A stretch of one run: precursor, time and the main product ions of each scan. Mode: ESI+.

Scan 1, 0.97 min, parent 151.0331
msms = [(66.0167, 243), (67.0194, 152), (82.0141, 189), (86.9935, 304), (100.0236, 302), (101.0261, 160), (105.0039, 999), (106.0031, 150), (110.0087, 579), (118.0345, 540), (120.0328, 209), (123.0142, 704), (128.0189, 552), (146.0293, 759)]

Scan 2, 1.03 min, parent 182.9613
msms = [(96.9722, 145), (97.9691, 305), (99.9777, 131), (100.9730, 145), (108.9613, 657), (110.9602, 195), (126.9730, 152), (131.9725, 333), (133.0048, 138), (134.9971, 155), (153.0107, 242), (162.9943, 999), (163.9926, 232), (181.0021, 169)]

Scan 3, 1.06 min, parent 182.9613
msms = [(68.9821, 106), (98.9774, 207), (108.9610, 520), (116.9874, 164), (126.9714, 254), (128.0629, 114), (131.9741, 114), (134.9982, 214), (136.9676, 157), (137.9687, 132), (153.0094, 158), (162.9940, 999), (163.9919, 163), (181.0033, 152)]

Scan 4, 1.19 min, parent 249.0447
msms = [(70.9968, 165), (82.9981, 340), (84.9956, 198), (101.0084, 629), (111.0039, 349), (113.0071, 263), (119.0183, 487), (129.0024, 999), (143.0200, 370), (147.0146, 593), (159.0143, 169), (177.0227, 163), (189.0259, 334), (249.0449, 161)]

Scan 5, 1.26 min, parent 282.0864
msms = [(73.0274, 206), (85.0275, 351), (113.0085, 470), (147.0402, 394), (150.0321, 311), (153.0377, 244), (155.0184, 422), (161.0282, 235), (162.0435, 368), (174.0421, 204), (183.0492, 999), (192.0571, 657), (193.0533, 200), (203.0397, 233)]

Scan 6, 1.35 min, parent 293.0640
msms = [(101.0075, 406), (110.0110, 189), (111.0119, 207), (119.0181, 254), (123.0165, 173), (143.0201, 285), (144.0207, 235), (147.0381, 179), (149.0192, 292), (152.0242, 269), (153.0231, 179), (155.0203, 199), (173.0293, 999), (174.0300, 233)]

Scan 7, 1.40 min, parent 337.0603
msms = [(82.9969, 231), (94.9973, 205), (101.0074, 325), (113.0088, 307), (114.0065, 294), (119.0177, 323), (127.0240, 283), (131.0189, 371), (155.0200, 512), (156.0201, 211), (173.0279, 351), (217.0177, 999), (218.0185, 490), (219.0315, 392)]

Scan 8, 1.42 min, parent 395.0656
msms = [(94.9977, 186), (101.0078, 330), (113.0067, 278), (119.0171, 203), (123.0025, 287), (141.0391, 243), (155.0179, 229), (169.0348, 439), (187.0447, 230), (275.0248, 999), (276.0251, 217), (287.0255, 551), (305.0298, 200), (395.0634, 239)]

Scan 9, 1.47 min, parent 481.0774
msms = [(149.0047, 55), (180.9743, 999), (181.9745, 79), (182.9718, 63), (189.8174, 66), (198.9852, 174), (200.9836, 112), (210.9816, 123), (216.9938, 88), (240.9917, 72), (301.0178, 741), (302.0217, 59), (303.0149, 161), (481.0821, 64)]

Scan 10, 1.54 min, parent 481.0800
msms = [(162.9650, 75), (180.9753, 710), (181.0087, 73), (181.9744, 141), (182.9721, 79), (186.9173, 157), (198.9863, 633), (210.9837, 91), (216.9941, 144), (240.9891, 92), (301.0157, 999), (302.0166, 118), (303.0141, 75), (319.0231, 141)]

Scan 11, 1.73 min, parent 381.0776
msms = [(82.0119, 100), (131.9492, 74), (144.9553, 83), (146.9718, 85), (154.9802, 85), (155.9497, 79), (155.9746, 81), (168.9719, 83), (187.9758, 95), (201.0161, 128), (227.9795, 85), (233.9828, 78), (249.9736, 79), (381.0775, 999)]

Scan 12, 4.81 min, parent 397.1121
msms = [(145.0679, 54), (146.1028, 41), (151.0380, 165), (161.0587, 47), (190.0587, 64), (191.0671, 67), (193.0520, 85), (215.9580, 42), (235.0598, 999), (236.0645, 138)]

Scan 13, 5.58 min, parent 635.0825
msms = [(122.9240, 116), (206.9734, 100), (301.9848, 128), (314.9910, 273), (317.0115, 224), (326.9908, 173), (343.9956, 692), (345.0023, 999), (346.0099, 98), (481.0155, 153), (483.0326, 311), (497.0557, 134), (498.0491, 140), (501.0419, 214)]

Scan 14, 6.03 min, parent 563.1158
msms = [(123.0448, 216), (147.0455, 128), (153.0200, 214), (163.0370, 315), (163.0761, 113), (185.0553, 113), (189.0639, 171), (229.0490, 159), (259.0602, 999), (260.0620, 111), (271.0589, 310), (272.0636, 194), (393.0966, 453), (563.1171, 191)]

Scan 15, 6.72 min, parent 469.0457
msms = [(153.0168, 999), (154.0209, 111), (171.0302, 103), (190.9980, 124), (224.9453, 92), (245.0501, 92), (310.0283, 95), (315.0030, 100), (345.0056, 92), (352.9943, 100), (358.9515, 103), (358.9840, 108), (367.9563, 100), (420.0931, 95)]

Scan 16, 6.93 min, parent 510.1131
msms = [(79.0168, 158), (123.0448, 768), (125.0250, 136), (127.0385, 292), (135.0450, 179), (147.0429, 229), (153.0184, 999), (195.0382, 136), (207.0383, 130), (218.0380, 144), (231.0500, 140), (289.0684, 146), (405.0551, 142), (423.0612, 130)]

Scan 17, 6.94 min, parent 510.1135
msms = [(123.0440, 999), (135.0442, 202), (147.0442, 167), (153.0185, 876), (163.0396, 129), (165.0526, 274), (264.0514, 243), (273.0606, 222), (283.0586, 220), (287.0550, 123), (301.0670, 130), (340.0715, 268), (383.0795, 152), (405.0621, 150)]

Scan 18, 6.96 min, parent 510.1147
msms = [(123.0438, 631), (127.0391, 296), (137.0229, 147), (139.0391, 357), (153.0177, 999), (193.0442, 162), (209.0345, 284), (247.0586, 274), (264.0508, 231), (283.0602, 221), (299.0584, 152), (340.0653, 165), (393.0580, 147), (405.0648, 254)]

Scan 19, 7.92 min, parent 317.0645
msms = [(147.0509, 152), (153.0164, 198), (163.0419, 104), (171.0548, 134), (189.0528, 187), (215.0331, 106), (216.0355, 97), (217.0506, 178), (218.0513, 164), (245.0476, 97), (246.0455, 106), (256.0424, 111), (259.0585, 189), (317.0685, 999)]

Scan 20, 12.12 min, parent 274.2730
msms = [(57.0691, 60), (70.0640, 122), (71.0698, 122), (86.0316, 101), (88.0739, 181), (100.9674, 66), (106.1135, 119), (131.0690, 51), (186.9686, 66), (192.9860, 93), (221.9255, 47), (274.2760, 999)]

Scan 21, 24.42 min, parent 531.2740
msms = [(119.0855, 999), (120.0891, 124), (133.0644, 174), (411.1870, 42), (531.2720, 66)]

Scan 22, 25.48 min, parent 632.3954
msms = [(68.9741, 49), (107.0850, 44), (123.0454, 71), (135.1185, 67), (148.9734, 46), (188.0920, 51), (200.0694, 120), (308.1313, 59), (309.1274, 70), (336.1216, 999), (337.1255, 209), (558.2863, 50), (616.4041, 83), (632.4044, 230)]

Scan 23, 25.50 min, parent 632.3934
msms = [(93.0698, 49), (125.0934, 43), (199.1925, 57), (200.0695, 190), (293.9825, 53), (318.1120, 52), (319.1122, 44), (334.1158, 64), (336.1234, 999), (337.1256, 307), (338.1330, 69), (341.3091, 45), (616.3953, 75), (632.3962, 317)]

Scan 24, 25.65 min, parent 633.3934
msms = [(113.0220, 80), (118.0809, 62), (137.0570, 62), (146.0233, 64), (159.0810, 71), (200.0717, 351), (201.0717, 66), (204.1338, 74), (318.1158, 108), (336.1234, 999), (337.1281, 318), (599.3838, 69), (616.4072, 152), (617.3987, 81)]

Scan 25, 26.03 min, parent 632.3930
msms = [(136.1211, 57), (137.0604, 73), (200.0703, 133), (201.0726, 91), (308.1277, 66), (318.1065, 47), (336.1232, 999), (337.1278, 164), (632.3959, 696)]

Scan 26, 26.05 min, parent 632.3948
msms = [(137.0583, 99), (200.0692, 290), (318.1103, 70), (336.1226, 999), (337.1267, 271), (632.3958, 522)]

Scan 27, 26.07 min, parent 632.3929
msms = [(61.9916, 51), (85.0691, 43), (96.0892, 50), (137.0582, 47), (200.0706, 292), (308.1301, 70), (318.1098, 48), (336.1228, 999), (337.1277, 292), (338.1260, 57), (632.3962, 618)]

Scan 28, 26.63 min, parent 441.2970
msms = [(71.0851, 127), (82.0761, 97), (107.0897, 100), (109.1014, 117), (111.0811, 157), (120.0823, 125), (121.1026, 120), (143.0006, 122), (149.1330, 102), (163.1476, 107), (203.0903, 100), (315.1528, 115), (421.3888, 110), (441.2990, 999)]

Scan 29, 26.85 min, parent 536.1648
msms = [(73.0458, 355), (147.0635, 455), (148.0648, 103), (149.0441, 405), (221.0830, 120), (225.0426, 103), (265.0201, 201), (281.0507, 999), (282.0546, 292), (283.0529, 173), (299.0625, 334), (326.9632, 153), (344.9829, 100), (503.1021, 475)]

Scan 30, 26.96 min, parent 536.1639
msms = [(73.0459, 417), (91.0566, 160), (147.0653, 651), (149.0444, 405), (167.0569, 165), (225.0459, 144), (281.0497, 999), (282.0502, 175), (299.0622, 469), (326.9651, 179), (415.0335, 138), (503.1091, 228), (504.1083, 176), (519.1350, 220)]

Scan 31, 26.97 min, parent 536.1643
msms = [(73.0464, 411), (147.0654, 542), (149.0438, 349), (221.0840, 161), (225.0419, 97), (265.0210, 97), (281.0512, 999), (282.0490, 157), (283.0467, 257), (299.0617, 320), (326.9648, 219), (415.0351, 174), (503.1103, 174), (505.1065, 136)]

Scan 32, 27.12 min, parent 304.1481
msms = [(186.0693, 59), (192.0775, 41), (193.0765, 74), (200.0835, 179), (201.0857, 42), (207.0931, 116), (208.0990, 88), (215.1082, 41), (230.1277, 69), (235.1204, 59), (237.1201, 999), (244.1272, 369), (258.1260, 125), (274.1394, 73)]

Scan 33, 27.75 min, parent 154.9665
msms = [(69.9341, 109), (71.9295, 999), (85.9437, 82), (89.9398, 170), (90.9472, 93), (107.9496, 79), (108.9571, 106), (109.9575, 118), (112.9549, 79), (113.9487, 86), (121.9518, 84), (130.9654, 172), (144.9943, 125), (148.9731, 188)]

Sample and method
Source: Nepenthes x ventrata
MS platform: Bruker Daltonics maXis series
Material: pitcher tissue
Extract: polar (methanol buffer)
Method: concentrated injection, positive mode
Time: 72 h
Treatment: fed Drosophila melanogaster
Project: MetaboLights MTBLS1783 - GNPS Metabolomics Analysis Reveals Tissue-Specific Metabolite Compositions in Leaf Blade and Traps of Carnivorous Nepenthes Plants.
